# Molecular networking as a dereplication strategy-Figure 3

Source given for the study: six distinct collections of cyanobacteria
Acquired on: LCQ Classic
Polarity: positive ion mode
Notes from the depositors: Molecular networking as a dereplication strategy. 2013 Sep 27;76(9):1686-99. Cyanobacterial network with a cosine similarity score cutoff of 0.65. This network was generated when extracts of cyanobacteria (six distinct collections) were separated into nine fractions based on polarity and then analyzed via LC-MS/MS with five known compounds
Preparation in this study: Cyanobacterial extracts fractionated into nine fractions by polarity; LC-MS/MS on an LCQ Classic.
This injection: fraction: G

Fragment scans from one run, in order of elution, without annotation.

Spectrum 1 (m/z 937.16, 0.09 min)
571.21 <9>  599.18 <4>  615.07 <7>  640.14 <3>  640.96 <14>  659.01 <95>  660.02 <4>  893.41 <5>  919.19 <100>

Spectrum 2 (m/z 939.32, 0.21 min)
572.27 <6>  573.09 <5>  609.23 <4>  617.02 <7>  642.46 <7>  643.24 <5>  658.97 <22>  660.05 <84>  661.00 <75>  851.32 <4>  852.29 <6>  920.18 <100>  921.22 <90>  939.25 <5>

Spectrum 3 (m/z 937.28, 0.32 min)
571.27 <6>  572.10 <5>  615.01 <4>  641.09 <14>  658.24 <6>  659.01 <100>  660.00 <9>  919.17 <95>  920.12 <10>  937.59 <4>

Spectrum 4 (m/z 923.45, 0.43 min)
538.09 <3>  568.22 <3>  594.92 <5>  613.04 <15>  613.89 <11>  636.69 <6>  644.02 <24>  645.08 <98>  645.87 <43>  683.32 <5>  867.59 <5>  890.24 <8>  891.04 <13>  892.03 <8>  923.21 <100>

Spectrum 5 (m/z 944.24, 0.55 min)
410.37 <4>  430.69 <8>  464.10 <4>  478.52 <19>  496.33 <4>  536.46 <4>  553.62 <5>  604.56 <5>  614.40 <14>  672.41 <69>  682.36 <19>  740.25 <91>  750.49 <14>  807.47 <14>  808.32 <100>  817.14 <4>  818.33 <9>  876.11 <41>  908.24 <4>  909.79 <4>  914.27 <10>  942.67 <9>  944.31 <18>

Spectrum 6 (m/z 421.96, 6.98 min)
145.07 <4>  371.94 <46>  390.01 <100>  403.87 <20>

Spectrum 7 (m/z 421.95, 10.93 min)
207.98 <7>  235.92 <15>  267.84 <23>  277.79 <9>  336.06 <41>  353.97 <43>  371.98 <85>  385.99 <15>  390.09 <4>  403.92 <100>

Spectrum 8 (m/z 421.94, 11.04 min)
167.85 <5>  235.78 <17>  260.05 <4>  267.82 <19>  301.94 <4>  326.33 <6>  336.08 <30>  354.02 <59>  368.00 <3>  371.95 <100>  386.02 <21>  389.89 <8>  403.34 <5>  403.98 <91>

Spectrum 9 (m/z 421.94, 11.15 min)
235.92 <6>  267.90 <15>  335.97 <9>  353.98 <16>  371.94 <41>  385.99 <7>  403.92 <100>

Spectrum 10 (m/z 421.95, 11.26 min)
267.92 <5>  336.07 <7>  354.03 <11>  371.97 <21>  385.91 <3>  403.95 <100>

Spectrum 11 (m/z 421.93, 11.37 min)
235.93 <5>  267.93 <6>  336.09 <11>  354.02 <14>  371.97 <18>  385.97 <5>  403.96 <100>

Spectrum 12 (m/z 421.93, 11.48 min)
235.86 <6>  267.99 <12>  277.94 <3>  336.08 <9>  353.98 <22>  371.93 <41>  386.00 <6>  403.95 <100>

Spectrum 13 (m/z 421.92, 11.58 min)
235.80 <9>  267.95 <12>  277.98 <5>  335.94 <13>  354.00 <36>  371.94 <44>  385.89 <8>  403.95 <100>

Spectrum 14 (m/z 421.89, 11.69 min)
267.78 <9>  286.01 <3>  336.07 <17>  353.98 <42>  371.93 <42>  385.93 <14>  389.70 <5>  402.80 <4>  403.93 <100>

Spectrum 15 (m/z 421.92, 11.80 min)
233.87 <5>  268.02 <7>  277.90 <4>  320.18 <4>  354.15 <7>  371.92 <25>  385.90 <15>  390.02 <3>  403.95 <100>

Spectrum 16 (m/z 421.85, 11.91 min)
221.65 <4>  225.79 <4>  277.98 <5>  323.71 <5>  336.14 <13>  353.97 <25>  371.91 <25>  386.04 <15>  389.91 <4>  403.88 <100>

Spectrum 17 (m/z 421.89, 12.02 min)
268.02 <8>  312.12 <5>  336.06 <12>  353.80 <20>  372.02 <32>  386.09 <5>  389.97 <5>  403.26 <6>  403.96 <100>  422.18 <4>

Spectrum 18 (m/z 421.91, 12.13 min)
139.83 <4>  238.23 <5>  239.99 <5>  336.08 <6>  354.03 <18>  371.86 <49>  386.17 <7>  388.83 <4>  390.03 <18>  403.92 <100>

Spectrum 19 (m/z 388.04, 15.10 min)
178.00 <4>  219.98 <9>  286.12 <6>  338.08 <26>  356.03 <100>  370.06 <46>  388.16 <7>

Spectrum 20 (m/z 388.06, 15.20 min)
219.97 <7>  286.08 <4>  338.08 <23>  356.03 <100>  370.01 <52>  388.17 <11>

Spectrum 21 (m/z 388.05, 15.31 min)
177.96 <5>  219.90 <12>  338.05 <26>  356.04 <100>  370.02 <51>  388.14 <8>

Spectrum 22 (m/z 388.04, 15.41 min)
177.97 <4>  184.87 <3>  219.90 <10>  338.08 <28>  356.05 <100>  370.01 <58>  388.13 <6>

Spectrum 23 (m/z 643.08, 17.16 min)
274.82 <6>  283.79 <19>  314.89 <4>  340.88 <58>  368.82 <100>  393.94 <4>  437.89 <4>  450.84 <5>  461.95 <26>  477.96 <5>  478.79 <5>  515.92 <13>  615.08 <28>  625.02 <52>

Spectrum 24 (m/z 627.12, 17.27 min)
270.15 <8>  272.86 <3>  274.99 <10>  312.81 <7>  326.99 <8>  352.91 <100>  384.59 <4>  393.65 <4>  415.81 <4>  439.99 <12>  443.97 <3>  457.94 <14>  462.99 <15>  471.84 <10>  499.82 <45>  511.75 <13>  512.92 <4>  552.94 <3>  565.14 <3>  582.09 <4>  599.14 <89>  609.01 <58>

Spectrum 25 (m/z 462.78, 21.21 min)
133.99 <13>  187.98 <3>  218.76 <100>  219.78 <9>  220.70 <6>  244.73 <11>

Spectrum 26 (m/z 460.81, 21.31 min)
133.93 <16>  218.78 <100>  242.72 <11>

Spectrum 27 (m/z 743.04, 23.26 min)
289.09 <4>  313.46 <25>  339.48 <7>  369.04 <4>  370.06 <17>  395.34 <5>  396.01 <100>  402.45 <4>  409.35 <5>  410.21 <10>  425.74 <9>  434.67 <9>  435.39 <4>  436.17 <17>  436.95 <3>  589.05 <25>  706.10 <3>  711.05 <6>  725.22 <9>  743.29 <12>

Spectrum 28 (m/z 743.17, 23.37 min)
268.26 <6>  303.78 <6>  305.14 <5>  313.38 <27>  353.14 <6>  369.16 <19>  370.04 <19>  377.93 <5>  379.12 <13>  380.90 <5>  395.27 <10>  395.97 <100>  409.69 <7>  410.29 <16>  416.67 <7>  421.94 <6>  432.27 <11>  435.54 <43>  436.31 <52>  437.52 <5>  546.76 <5>  589.16 <49>  651.25 <6>  665.26 <13>  683.26 <15>  711.95 <19>  725.20 <6>  743.28 <11>

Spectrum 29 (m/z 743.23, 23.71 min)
312.68 <6>  313.62 <9>  370.04 <4>  381.13 <4>  395.98 <26>  435.62 <12>  436.43 <5>  497.10 <5>  529.17 <3>  557.29 <4>  588.50 <4>  589.12 <100>  651.20 <11>  665.08 <5>  683.21 <13>  711.04 <3>  724.98 <4>  743.32 <40>

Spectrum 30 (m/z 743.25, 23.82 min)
313.08 <6>  313.70 <7>  369.92 <13>  379.10 <5>  395.96 <46>  405.02 <4>  409.12 <6>  410.26 <4>  421.09 <4>  432.33 <6>  433.78 <4>  434.89 <6>  436.07 <69>  437.17 <5>  445.36 <6>  453.48 <4>  462.00 <5>  462.95 <5>  474.58 <5>  475.62 <7>  589.10 <100>  651.22 <15>  665.09 <7>  683.16 <16>  693.20 <4>  710.91 <5>  725.03 <11>  743.21 <23>

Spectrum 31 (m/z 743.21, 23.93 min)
313.42 <10>  369.31 <4>  369.99 <4>  395.97 <24>  408.64 <6>  409.59 <8>  410.68 <5>  413.45 <6>  434.51 <4>  435.71 <20>  436.38 <5>  437.27 <4>  445.63 <4>  446.96 <3>  462.00 <6>  496.95 <4>  529.01 <3>  555.24 <4>  589.15 <100>  651.15 <19>  683.32 <19>  725.29 <22>  743.21 <39>

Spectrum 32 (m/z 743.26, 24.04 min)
325.20 <9>  343.56 <4>  353.53 <8>  369.77 <20>  389.39 <12>  396.03 <38>  397.21 <4>  409.99 <5>  432.05 <4>  433.67 <7>  435.18 <5>  435.95 <42>  436.73 <8>  438.29 <7>  462.18 <15>  497.10 <4>  510.88 <12>  529.22 <10>  550.62 <4>  573.10 <9>  589.10 <100>  651.13 <18>  665.19 <20>  682.00 <4>  683.21 <30>  710.86 <8>  725.25 <12>  743.25 <35>

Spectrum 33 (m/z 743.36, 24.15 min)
313.18 <11>  369.95 <11>  381.16 <3>  384.14 <4>  395.98 <22>  410.46 <5>  422.91 <7>  423.66 <3>  435.99 <30>  450.50 <4>  455.17 <4>  458.67 <4>  461.86 <18>  469.18 <4>  557.01 <7>  589.09 <100>  611.22 <4>  651.17 <27>  665.21 <12>  682.63 <7>  683.34 <13>  684.11 <15>  725.22 <9>  743.18 <44>

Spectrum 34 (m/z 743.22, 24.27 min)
259.19 <3>  313.47 <4>  343.81 <7>  396.05 <7>  404.73 <4>  409.00 <4>  435.61 <7>  436.28 <11>  461.97 <7>  496.98 <5>  557.08 <5>  573.16 <4>  589.06 <100>  651.23 <15>  665.13 <7>  683.22 <10>  711.08 <8>  713.22 <3>  725.27 <8>  743.29 <35>

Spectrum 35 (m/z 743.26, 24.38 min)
369.97 <7>  395.90 <14>  410.43 <5>  436.10 <10>  462.04 <14>  497.06 <5>  589.11 <100>  651.17 <19>  664.96 <4>  683.28 <16>  711.06 <4>  725.23 <6>  743.24 <30>

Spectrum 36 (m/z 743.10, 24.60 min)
310.71 <9>  313.42 <9>  325.06 <4>  343.82 <13>  395.76 <6>  402.26 <6>  406.86 <8>  409.84 <8>  430.56 <4>  434.60 <7>  436.07 <9>  437.35 <13>  446.87 <7>  453.91 <7>  474.48 <10>  531.21 <5>  544.86 <9>  572.53 <7>  589.16 <100>  605.69 <12>  606.33 <7>  616.60 <12>  651.32 <17>  665.14 <12>  683.18 <28>  723.97 <7>  725.21 <8>  743.25 <22>

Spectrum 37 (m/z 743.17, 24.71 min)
280.20 <5>  290.04 <8>  313.18 <11>  318.74 <5>  338.91 <5>  340.91 <5>  343.74 <7>  348.11 <5>  369.86 <9>  377.57 <7>  383.45 <9>  395.89 <23>  400.16 <7>  436.05 <8>  469.71 <9>  497.14 <7>  502.61 <5>  513.03 <5>  529.05 <11>  573.27 <6>  589.12 <100>  605.60 <7>  606.35 <9>  651.07 <7>  674.60 <9>  683.41 <17>  725.02 <8>  743.25 <35>

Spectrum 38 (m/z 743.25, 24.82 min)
288.89 <5>  303.05 <5>  344.08 <13>  369.82 <19>  378.77 <6>  429.01 <3>  434.38 <3>  461.93 <7>  463.38 <7>  561.38 <3>  573.34 <4>  589.13 <100>  606.53 <7>  607.37 <5>  651.18 <8>  664.70 <4>  683.37 <32>  711.35 <9>  725.32 <11>  743.41 <44>

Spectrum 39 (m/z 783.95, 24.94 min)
283.36 <30>  311.08 <31>  327.65 <39>  345.62 <29>  438.16 <14>  453.52 <22>  508.06 <82>  533.67 <36>  540.58 <100>  544.82 <5>  550.58 <39>  562.67 <41>  564.58 <48>  579.48 <22>  605.92 <57>  647.13 <30>  653.87 <62>  655.09 <59>  657.15 <24>  715.63 <60>  725.47 <44>  765.90 <33>

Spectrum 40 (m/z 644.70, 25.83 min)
319.49 <23>  421.54 <23>  500.84 <12>  508.62 <8>  518.42 <16>  552.50 <12>  582.97 <100>  585.30 <16>  608.43 <25>  622.99 <6>  626.83 <33>

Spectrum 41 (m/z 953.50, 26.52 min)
460.62 <45>  535.40 <45>  565.30 <63>  609.20 <47>  658.05 <36>  665.33 <17>  672.04 <27>  679.47 <4>  697.80 <28>  712.30 <18>  740.03 <54>  757.88 <36>  764.16 <16>  777.94 <12>  798.13 <61>  800.16 <36>  876.12 <65>  884.27 <26>  885.22 <67>  886.30 <16>  891.06 <6>  916.41 <21>  934.92 <33>  953.18 <100>

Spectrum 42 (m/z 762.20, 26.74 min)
343.12 <4>  349.79 <4>  397.96 <7>  412.07 <3>  428.04 <5>  429.91 <5>  479.87 <20>  511.97 <49>  542.99 <3>  544.03 <100>  729.84 <20>

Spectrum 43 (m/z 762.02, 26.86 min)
345.96 <4>  398.03 <6>  427.92 <4>  430.06 <5>  480.02 <17>  511.28 <5>  512.02 <44>  544.06 <100>  729.98 <18>

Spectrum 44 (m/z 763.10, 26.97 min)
284.74 <6>  301.11 <3>  304.18 <5>  306.65 <6>  362.10 <3>  380.13 <10>  397.97 <22>  428.00 <6>  430.04 <11>  471.05 <4>  480.05 <18>  481.04 <7>  490.42 <7>  511.95 <56>  526.01 <8>  543.98 <100>  545.02 <23>  603.11 <10>  626.61 <8>  663.21 <9>  719.17 <4>  729.65 <32>  730.44 <17>  744.44 <6>

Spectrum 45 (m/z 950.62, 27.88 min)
365.47 <19>  447.03 <23>  458.98 <58>  473.66 <18>  517.07 <93>  604.95 <21>  609.16 <70>  673.22 <22>  745.22 <38>  747.36 <6>  755.27 <42>  768.92 <5>  836.71 <16>  887.06 <22>  904.36 <11>  917.36 <22>  932.05 <100>  950.53 <31>

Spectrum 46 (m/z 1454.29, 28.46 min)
607.87 <43>  845.28 <28>  1066.56 <37>  1094.29 <29>  1118.77 <78>  1193.68 <32>  1194.45 <14>  1204.29 <100>  1237.77 <28>  1283.50 <44>  1332.25 <91>  1369.22 <30>  1386.10 <19>  1403.58 <85>  1407.40 <5>  1422.78 <36>  1435.66 <50>

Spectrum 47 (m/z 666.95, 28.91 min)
312.83 <9>  384.96 <5>  617.26 <5>  635.06 <100>  648.87 <45>  667.10 <6>

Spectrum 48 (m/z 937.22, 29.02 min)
598.87 <3>  615.06 <12>  641.08 <15>  658.98 <63>  877.21 <7>  918.61 <6>  919.25 <100>  937.30 <9>

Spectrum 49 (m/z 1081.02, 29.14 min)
626.04 <14>  1080.87 <100>

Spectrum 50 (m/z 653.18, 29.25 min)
361.34 <4>  465.25 <9>  549.18 <15>  551.07 <9>  552.08 <28>  563.82 <4>  565.87 <17>  575.00 <16>  577.22 <4>  578.66 <4>  588.67 <3>  593.11 <10>  595.08 <3>  606.66 <7>  609.05 <48>  635.09 <100>  653.44 <8>

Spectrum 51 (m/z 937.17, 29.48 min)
537.14 <4>  555.05 <4>  599.12 <16>  614.98 <9>  641.02 <9>  659.03 <81>  919.20 <100>
